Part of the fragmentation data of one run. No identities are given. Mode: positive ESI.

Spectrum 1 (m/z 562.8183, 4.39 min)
199.100;31,199.146;90,
217.104;27,217.139;31,
237.123;67,246.136;26,
342.178;29,344.178;100,
362.201;26,454.748;27

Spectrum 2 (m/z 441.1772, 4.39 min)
167.056;9,213.066;15,
220.181;8,248.117;22,
266.128;100,267.133;17,
294.124;32,295.120;10,
308.136;8,441.179;35

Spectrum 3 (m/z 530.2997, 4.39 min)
133.108;17,173.089;13,
206.049;13,229.157;100,
230.152;25,245.135;16,
257.146;13,266.148;13,
286.201;13,530.307;36

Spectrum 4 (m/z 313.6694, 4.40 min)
116.072;90,186.107;6,
188.042;11,189.076;6,
206.055;17,211.144;10,
231.129;13,273.134;100,
274.141;14,301.134;43

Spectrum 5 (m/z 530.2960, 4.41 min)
87.044;40,224.786;26,
227.121;28,229.151;100,
230.122;31,230.161;30,
244.130;33,251.143;25,
263.118;27,398.175;34

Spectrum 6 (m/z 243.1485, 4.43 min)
112.035;6,132.107;8,
157.100;5,159.095;7,
184.057;6,198.071;5,
198.140;9,209.070;5,
214.106;14,243.148;100

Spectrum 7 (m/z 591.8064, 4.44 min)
116.068;35,211.137;29,
214.136;28,229.155;100,
244.133;54,245.118;72,
245.193;30,261.141;36,
326.211;49,344.178;35

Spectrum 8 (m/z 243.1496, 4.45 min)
176.173;8,197.134;18,
198.146;21,198.849;5,
199.184;8,214.110;60,
215.018;30,241.158;17,
243.151;100

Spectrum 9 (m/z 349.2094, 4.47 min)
101.071;18,147.081;22,
166.095;23,212.152;20,
218.092;19,221.093;25,
229.150;100,231.122;51,
332.244;26,333.055;22

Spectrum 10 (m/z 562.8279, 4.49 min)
199.118;33,199.145;35,
203.099;26,217.127;49,
227.105;33,229.155;69,
246.122;24,338.216;34,
344.184;100,472.288;35

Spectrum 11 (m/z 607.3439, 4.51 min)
199.112;15,227.102;34,
229.155;16,259.183;37,
287.183;17,342.184;19,
344.183;100,345.186;29,
427.275;14,583.311;18

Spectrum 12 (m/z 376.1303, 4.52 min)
116.075;48,166.054;28,
185.071;90,227.184;27,
229.148;42,237.101;35,
261.087;25,318.157;29,
330.130;53,376.127;100

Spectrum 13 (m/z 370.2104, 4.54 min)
160.054;8,183.152;12,
188.046;9,206.058;11,
229.154;100,230.158;18,
273.134;93,274.140;12,
301.130;53,302.126;15

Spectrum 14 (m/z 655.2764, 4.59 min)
229.158;22,244.130;12,
409.285;7,464.217;9,
538.256;9,582.247;8,
596.266;8,652.413;7,
653.440;9,655.276;100

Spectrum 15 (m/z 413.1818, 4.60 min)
116.077;17,167.062;42,
244.136;17,245.143;19,
259.099;19,280.147;100,
281.135;19,308.146;41,
395.162;15,413.185;24

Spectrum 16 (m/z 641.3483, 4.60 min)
120.081;25,199.110;24,
201.125;33,227.101;47,
229.147;70,244.134;21,
261.155;38,284.163;22,
344.177;100,345.176;32

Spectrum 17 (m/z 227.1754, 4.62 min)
127.114;18,141.100;15,
166.150;21,181.098;26,
182.157;23,183.112;13,
199.188;12,214.078;23,
227.179;100

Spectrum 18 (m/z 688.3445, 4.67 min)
211.145;70,229.153;41,
268.074;34,326.205;58,
335.151;100,336.152;25,
363.147;73,460.199;27,
573.275;41,688.347;35

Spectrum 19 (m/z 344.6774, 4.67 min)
114.096;32,116.069;67,
118.083;50,132.104;44,
183.142;30,240.073;50,
241.073;36,268.078;49,
335.156;100,336.140;31

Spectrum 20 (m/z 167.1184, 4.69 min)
87.036;41,105.034;23,
120.080;23,121.087;43,
122.090;33,125.973;18,
139.122;30,143.998;26,
149.071;17,167.119;100

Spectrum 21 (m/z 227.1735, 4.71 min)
182.143;25,197.048;24,
200.159;5,209.085;15,
214.107;15,227.176;100

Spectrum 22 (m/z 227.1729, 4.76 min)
127.088;20,148.074;16,
169.096;4,182.158;22,
183.110;37,209.094;29,
211.122;20,227.174;100

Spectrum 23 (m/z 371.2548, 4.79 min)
156.988;14,184.150;18,
188.056;18,211.142;34,
229.157;100,230.164;20,
273.135;43,274.140;22,
301.123;19,301.148;14

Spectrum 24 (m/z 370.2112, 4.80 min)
132.105;8,163.063;8,
183.151;9,206.061;9,
211.144;11,229.153;100,
230.154;14,231.122;16,
273.137;39,301.131;46

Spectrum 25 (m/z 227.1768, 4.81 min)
130.085;52,181.102;100,
182.143;25,213.042;18

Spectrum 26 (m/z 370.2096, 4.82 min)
183.150;11,188.044;10,
217.066;6,229.115;12,
229.153;100,230.159;8,
231.125;7,273.135;51,
301.129;38,304.681;7

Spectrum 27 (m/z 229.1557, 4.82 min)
100.078;11,103.077;12,
145.043;11,145.095;100,
146.077;12,146.103;30,
148.078;22,181.101;15,
206.001;15,211.102;16

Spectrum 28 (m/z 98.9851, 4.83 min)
80.972;17,98.982;100

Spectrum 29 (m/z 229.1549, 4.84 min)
85.066;11,103.077;41,
145.097;100,146.079;23,
181.012;11,181.064;11,
211.058;8,211.112;18,
229.157;54

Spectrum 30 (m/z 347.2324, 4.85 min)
110.071;9,200.113;21,
200.166;100,201.169;30,
251.072;10,251.163;9,
254.093;10,283.220;10,
328.232;15,347.229;58

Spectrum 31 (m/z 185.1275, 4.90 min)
143.958;100

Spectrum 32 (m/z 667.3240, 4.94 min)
167.060;4,168.066;2,
185.071;4,195.057;2,
213.067;4,264.113;63,
265.113;12,292.108;100,
293.069;2,293.113;17

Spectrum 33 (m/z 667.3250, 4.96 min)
215.133;5,245.124;6,
264.115;32,265.111;9,
292.107;100,293.109;28,
308.149;5,439.176;6,
440.098;4,554.247;4

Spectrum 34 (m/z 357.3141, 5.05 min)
102.094;7,129.103;23,
130.082;10,147.115;17,
166.149;5,245.100;7,
279.115;7,340.282;9,
341.238;5,357.315;100

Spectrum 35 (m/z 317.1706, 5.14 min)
197.975;91,277.147;100,
315.240;79

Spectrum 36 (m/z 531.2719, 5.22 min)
111.046;8,118.089;7,
119.086;100,120.090;23,
133.061;17,229.157;10,
263.126;15,397.210;8,
411.176;10,531.272;25

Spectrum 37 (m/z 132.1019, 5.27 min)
86.082;22,86.099;83,
114.090;9,132.104;100

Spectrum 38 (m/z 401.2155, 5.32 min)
183.153;11,186.089;10,
229.155;100,230.156;14,
268.064;13,290.131;11,
301.094;11,335.153;29,
336.154;15,363.148;31

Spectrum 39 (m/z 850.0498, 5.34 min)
248.915;12,319.938;11,
437.206;8,471.943;8,
543.969;19,576.977;8,
675.991;14,808.005;100,
809.005;19,850.051;38

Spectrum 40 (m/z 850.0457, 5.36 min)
231.100;9,245.935;10,
246.921;8,319.936;11,
403.137;8,563.946;9,
614.289;8,675.984;14,
807.998;100,809.014;11

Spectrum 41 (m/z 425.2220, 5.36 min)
97.099;23,116.066;32,
253.218;22,266.122;49,
266.143;52,267.130;45,
280.147;100,308.139;57,
367.897;25,411.312;31

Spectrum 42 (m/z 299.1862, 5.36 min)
174.977;10,197.122;11,
211.162;17,243.185;18,
253.174;20,257.157;10,
257.238;58,258.261;14,
259.202;16,299.182;100

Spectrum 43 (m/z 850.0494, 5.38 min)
299.931;10,452.927;13,
543.954;12,675.986;20,
790.948;9,807.903;9,
807.993;100,809.025;16,
809.970;15,850.057;21

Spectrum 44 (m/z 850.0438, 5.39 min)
167.056;5,201.107;5,
217.082;6,279.987;7,
543.962;7,563.930;6,
675.981;10,808.000;100,
808.992;15,850.052;53

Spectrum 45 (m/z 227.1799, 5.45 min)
169.092;20,181.099;100,
195.124;74,209.188;72

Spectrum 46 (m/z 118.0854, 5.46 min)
118.035;9,118.062;11,
118.085;100

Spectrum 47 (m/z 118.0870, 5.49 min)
118.058;29,118.085;100

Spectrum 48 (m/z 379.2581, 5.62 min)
151.054;100,169.053;84,
169.093;93,287.092;72,
326.182;57

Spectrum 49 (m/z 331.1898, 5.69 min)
239.239;9,255.219;14,
262.066;7,271.051;15,
306.985;11,329.183;16,
331.186;100

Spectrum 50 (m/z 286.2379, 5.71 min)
86.091;19,113.047;13,
132.104;100,133.104;10,
169.092;9,240.230;23,
249.187;10,267.093;10,
268.225;15,286.242;55

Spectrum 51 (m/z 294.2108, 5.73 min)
138.057;9,165.057;33,
193.127;15,220.993;10,
221.119;100,221.169;10,
222.113;13,277.144;19,
277.180;57,278.186;15

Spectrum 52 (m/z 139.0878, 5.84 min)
97.067;26,139.088;100

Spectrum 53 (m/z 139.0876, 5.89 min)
121.075;28,139.088;100

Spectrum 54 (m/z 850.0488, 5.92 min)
173.993;12,245.943;18,
319.931;13,563.964;14,
675.953;12,675.990;17,
807.907;14,808.000;100,
809.014;13,850.041;36

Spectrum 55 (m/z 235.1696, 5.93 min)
189.125;22,207.115;27,
210.848;12,219.133;23,
235.173;100

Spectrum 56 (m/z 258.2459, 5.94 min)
149.043;6,157.068;15,
197.136;23,209.192;23,
219.109;17,229.039;16,
230.235;12,235.054;21,
253.048;9,258.247;100

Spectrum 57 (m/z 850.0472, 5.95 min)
199.080;8,236.965;10,
320.917;8,675.973;20,
676.992;9,807.921;13,
808.004;100,808.963;8,
809.014;14,850.056;40

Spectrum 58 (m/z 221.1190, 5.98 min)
161.077;25,161.102;27,
163.078;14,165.022;20,
165.051;41,175.072;17,
179.106;63,203.106;43,
221.121;100

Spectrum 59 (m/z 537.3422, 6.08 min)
86.096;25,87.101;14,
129.099;20,187.148;15,
229.134;15,247.080;20,
286.149;14,412.216;14,
532.347;16,537.335;100

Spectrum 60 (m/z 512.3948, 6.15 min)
86.095;17,201.124;53,
226.121;13,255.232;23,
286.141;15,312.291;58,
313.297;28,338.270;18,
414.241;15,512.390;100

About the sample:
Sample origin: Staphylococcus epidermidis
Mass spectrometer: maXis
Preparation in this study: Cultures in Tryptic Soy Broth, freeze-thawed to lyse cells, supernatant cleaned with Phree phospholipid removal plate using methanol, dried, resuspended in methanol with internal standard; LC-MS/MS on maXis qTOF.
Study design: Staphylococcus strains isolated from healthy human skin were cultured and their extracts analysed by LC-MS/MS. The data were used to find non-ribosomal peptides (e.g. lugdunin) by matching spectra to genomes. Some extracts were cleaned with a phospholipid removal kit and others were not.
Sample: setting: healthy human skin isolate; extract: methanol; medium: Tryptic Soy Broth; material: bacterial culture supernatant extract
Data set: Staphylococcus healthy skin isolates
